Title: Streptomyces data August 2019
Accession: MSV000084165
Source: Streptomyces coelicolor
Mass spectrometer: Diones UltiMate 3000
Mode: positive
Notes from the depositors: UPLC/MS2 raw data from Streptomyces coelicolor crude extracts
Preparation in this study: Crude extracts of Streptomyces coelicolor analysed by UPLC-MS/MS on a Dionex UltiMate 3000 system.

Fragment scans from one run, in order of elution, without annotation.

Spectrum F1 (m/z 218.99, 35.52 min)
'118.988','37' '127.041','30' '136.931','45' '154.941','300' '172.952','1000'
'190.963','718' '195.969','41'

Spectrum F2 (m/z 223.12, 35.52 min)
'122.959','32' '141.108','31' '149.024','53' '183.104','1000' '196.112','553'
'199.997','58' '223.124','265'

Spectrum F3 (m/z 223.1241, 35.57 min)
'129.846','21' '149.024','39' '168.081','98' '174.027','22' '177.054','24'
'183.105','1000' '196.112','513' '199.998','35' '223.124','292'

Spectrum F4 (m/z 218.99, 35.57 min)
'109.029','39' '154.942','152' '172.952','1000' '190.963','647' '213.979','48'

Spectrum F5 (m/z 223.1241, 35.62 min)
'149.024','53' '168.081','78' '183.104','1000' '196.112','432' '223.124','298'

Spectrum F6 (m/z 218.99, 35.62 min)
'103.955','31' '154.942','193' '172.953','1000' '174.963','35' '190.963','507'
'195.970','43'

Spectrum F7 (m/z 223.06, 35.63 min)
'168.081','69' '183.105','1000' '196.112','534'

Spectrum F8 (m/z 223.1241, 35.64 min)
'149.024','38' '168.080','90' '183.104','1000' '196.112','529' '223.123','303'

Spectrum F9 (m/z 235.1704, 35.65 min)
'165.902','64' '179.107','67' '188.925','100' '193.930','251' '211.941','550'
'235.169','1000'

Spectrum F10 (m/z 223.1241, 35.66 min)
'168.081','94' '182.097','28' '183.104','1000' '196.112','542' '223.123','291'

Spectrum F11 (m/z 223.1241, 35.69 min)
'149.024','40' '168.081','81' '183.104','1000' '196.112','568' '223.123','269'

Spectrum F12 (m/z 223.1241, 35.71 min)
'168.081','91' '182.097','33' '183.105','1000' '196.112','526' '223.123','265'

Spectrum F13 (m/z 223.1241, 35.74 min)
'168.081','77' '183.105','1000' '196.112','559' '199.997','20' '223.123','311'

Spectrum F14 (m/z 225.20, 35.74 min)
'57.071','184' '71.086','147' '83.086','46' '100.113','285' '225.196','1000'

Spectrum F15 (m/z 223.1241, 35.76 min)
'168.081','83' '183.105','1000' '196.112','564' '223.124','252'

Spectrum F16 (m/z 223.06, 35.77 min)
'149.023','23' '168.081','73' '183.105','1000' '196.112','514'

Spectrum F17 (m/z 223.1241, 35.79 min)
'149.024','35' '168.081','75' '183.105','1000' '196.112','436' '223.124','298'

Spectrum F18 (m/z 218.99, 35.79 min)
'97.029','37' '132.151','37' '136.932','52' '154.942','273' '172.953','1000'
'190.964','618'

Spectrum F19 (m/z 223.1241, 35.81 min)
'149.024','80' '168.081','75' '183.105','1000' '196.112','479' '223.123','278'

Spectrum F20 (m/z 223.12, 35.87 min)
'51.911','45' '59.967','61' '149.024','202' '183.104','1000' '196.112','495'
'199.997','97' '223.123','119'

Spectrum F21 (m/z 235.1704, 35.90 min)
'113.862','66' '120.874','66' '170.894','66' '179.107','83' '181.799','65'
'188.925','93' '193.931','157' '211.942','448' '235.169','1000'

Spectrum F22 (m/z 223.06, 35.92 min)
'51.007','171' '108.119','216' '145.010','215' '149.024','474' '183.105','1000'
'196.112','448' '199.997','232' '223.064','330'

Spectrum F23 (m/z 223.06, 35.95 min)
'62.914','170' '149.024','1000' '176.982','246' '183.106','450' '199.996','295'

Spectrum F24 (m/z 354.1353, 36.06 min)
'68.879','49' '129.840','67' '207.113','146' '239.073','70' '255.102','68'
'258.111','68' '336.123','135' '343.005','61' '354.134','1000'

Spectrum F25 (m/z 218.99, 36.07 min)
'73.030','27' '113.133','31' '130.046','29' '154.943','183' '172.953','1000'
'187.109','29' '190.963','556'

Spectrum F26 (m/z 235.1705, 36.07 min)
'53.953','55' '59.002','63' '169.996','73' '179.107','138' '188.925','126'
'193.931','311' '211.941','653' '235.170','1000'

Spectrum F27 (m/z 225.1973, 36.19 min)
'57.071','178' '71.087','77' '85.102','29' '100.113','371' '137.970','34'
'143.118','45' '181.208','31' '225.196','1000'

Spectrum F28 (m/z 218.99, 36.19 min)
'53.960','26' '57.020','28' '154.942','229' '172.952','1000' '190.963','622'

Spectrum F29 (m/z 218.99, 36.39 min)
'83.025','34' '154.942','212' '172.953','1000' '184.018','60' '190.964','654'

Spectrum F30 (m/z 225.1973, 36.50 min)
'57.071','56' '71.087','61' '85.102','57' '100.113','288' '225.196','1000'

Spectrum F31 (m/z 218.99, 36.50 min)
'127.039','31' '128.986','42' '144.045','66' '146.996','42' '154.942','156'
'162.022','37' '169.115','28' '172.953','1000' '175.012','182' '184.018','277'
'190.963','576' '195.969','37' '213.980','26' '215.782','28'

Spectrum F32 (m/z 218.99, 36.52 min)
'128.986','65' '129.976','43' '144.045','169' '154.942','176' '165.007','44'
'172.953','1000' '175.012','294' '184.017','459' '190.963','574' '195.968','38'

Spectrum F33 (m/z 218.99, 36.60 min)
'111.979','32' '136.931','40' '140.073','39' '144.045','188' '146.997','41'
'154.943','288' '172.953','1000' '175.012','281' '184.017','472' '190.963','682'
'195.968','51' '212.140','37'

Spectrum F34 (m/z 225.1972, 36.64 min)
'50.927','21' '57.071','128' '71.087','56' '83.087','30' '85.102','30'
'100.113','284' '105.997','31' '225.196','1000'

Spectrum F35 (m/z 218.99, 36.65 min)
'51.017','33' '59.025','39' '121.029','36' '136.932','66' '144.045','45'
'146.995','38' '154.942','272' '172.953','1000' '175.012','217' '184.018','327'
'190.963','687' '195.969','64'

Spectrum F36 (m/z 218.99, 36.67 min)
'109.029','46' '112.065','39' '125.095','32' '127.040','58' '136.931','53'
'144.045','39' '146.999','38' '154.942','226' '163.846','35' '172.953','1000'
'175.013','68' '184.018','273' '190.963','525' '195.968','58'

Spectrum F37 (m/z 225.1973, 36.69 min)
'54.918','24' '57.071','184' '71.087','143' '85.102','57' '100.113','290'
'120.865','33' '225.197','1000'

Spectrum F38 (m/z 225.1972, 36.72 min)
'57.071','165' '71.087','69' '85.102','39' '100.113','334' '225.196','1000'

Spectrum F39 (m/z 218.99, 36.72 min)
'72.936','28' '109.029','43' '154.942','228' '172.952','1000' '175.013','47'
'184.018','62' '188.185','37' '190.963','556' '195.970','59'

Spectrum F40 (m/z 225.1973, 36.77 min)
'57.071','191' '61.078','24' '71.087','38' '85.102','46' '100.113','313'
'160.987','69' '225.196','1000'

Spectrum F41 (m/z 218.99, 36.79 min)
'136.932','36' '154.942','211' '172.952','1000' '190.963','684' '195.971','43'
'217.166','30'

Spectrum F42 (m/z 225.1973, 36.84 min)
'57.071','212' '71.087','113' '100.113','341' '116.158','34' '225.196','1000'

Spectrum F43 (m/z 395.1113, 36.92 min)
'54.899','34' '58.957','34' '69.034','382' '69.945','34' '85.021','38'
'105.026','36' '112.040','55' '140.023','42' '162.022','68' '196.025','1000'
'233.087','91' '234.097','73' '249.054','39' '250.037','415' '256.732','36'
'264.050','150' '266.068','83'

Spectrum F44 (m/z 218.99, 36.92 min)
'56.897','30' '88.982','29' '102.111','29' '136.931','37' '154.942','218'
'172.953','1000' '177.129','35' '190.963','688' '195.968','69'

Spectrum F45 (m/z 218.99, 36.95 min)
'66.469','33' '121.397','30' '143.369','32' '154.942','199' '172.953','1000'
'190.963','634'

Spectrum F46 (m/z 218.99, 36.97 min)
'117.110','30' '136.931','39' '154.942','270' '172.953','1000' '190.963','552'

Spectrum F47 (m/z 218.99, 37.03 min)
'73.022','30' '114.996','32' '154.941','224' '166.811','36' '172.953','1000'
'190.963','589'

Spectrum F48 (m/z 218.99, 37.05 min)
'74.894','37' '136.930','44' '154.942','229' '172.952','1000' '190.963','571'
'195.968','48' '213.979','41'

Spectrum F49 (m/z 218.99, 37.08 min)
'101.874','34' '154.942','170' '172.953','1000' '187.848','44' '190.963','592'
'195.971','53'

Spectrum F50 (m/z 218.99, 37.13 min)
'52.058','29' '74.047','30' '87.901','29' '121.044','28' '136.931','61'
'154.941','234' '172.953','1000' '176.928','33' '190.964','501'

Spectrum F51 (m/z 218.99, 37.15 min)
'136.932','35' '144.899','31' '154.942','152' '162.960','34' '172.952','1000'
'182.065','31' '190.963','609' '195.968','48' '213.978','44'

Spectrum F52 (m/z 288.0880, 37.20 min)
'58.888','41' '120.045','1000' '138.055','598' '151.039','581'

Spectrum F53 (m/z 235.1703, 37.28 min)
'53.037','42' '179.107','88' '188.924','139' '193.931','213' '211.941','374'
'235.170','1000'

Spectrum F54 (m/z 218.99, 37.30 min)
'77.944','32' '154.942','163' '172.952','1000' '180.799','32' '190.963','621'

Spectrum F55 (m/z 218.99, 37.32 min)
'73.962','29' '98.036','33' '136.933','40' '154.943','206' '170.060','31'
'172.953','1000' '190.963','665' '195.970','49' '213.981','46'

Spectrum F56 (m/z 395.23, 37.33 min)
'67.926','60' '69.035','67' '107.952','54' '147.860','54' '150.037','115'
'208.029','73' '255.941','64' '349.227','97' '351.244','121' '395.233','1000'

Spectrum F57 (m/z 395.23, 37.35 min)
'58.916','37' '69.034','49' '99.955','49' '102.042','41' '140.931','46'
'150.037','200' '176.054','55' '208.027','56' '349.229','188' '351.243','200'
'395.233','1000'

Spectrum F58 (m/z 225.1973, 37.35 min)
'57.071','127' '71.086','34' '79.106','27' '83.086','29' '85.102','53'
'100.113','354' '160.986','34' '225.196','1000'

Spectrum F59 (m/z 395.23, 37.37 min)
'66.081','35' '69.035','56' '91.938','33' '104.958','36' '150.038','50'
'172.124','34' '182.204','42' '282.127','40' '349.229','178' '351.245','259'
'395.233','1000'

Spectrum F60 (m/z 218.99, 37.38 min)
'123.948','30' '136.932','28' '154.942','168' '172.952','1000' '190.778','32'
'190.963','573' '195.968','45' '203.119','29'

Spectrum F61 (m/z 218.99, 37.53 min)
'154.942','230' '172.953','1000' '190.963','646' '195.968','45'

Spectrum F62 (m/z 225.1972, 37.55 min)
'57.071','82' '62.028','28' '71.087','140' '83.086','46' '100.113','356'
'109.064','35' '137.971','41' '225.196','1000'

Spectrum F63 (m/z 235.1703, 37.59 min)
'68.909','52' '81.936','80' '188.925','140' '193.931','122' '211.941','361'
'235.169','1000'
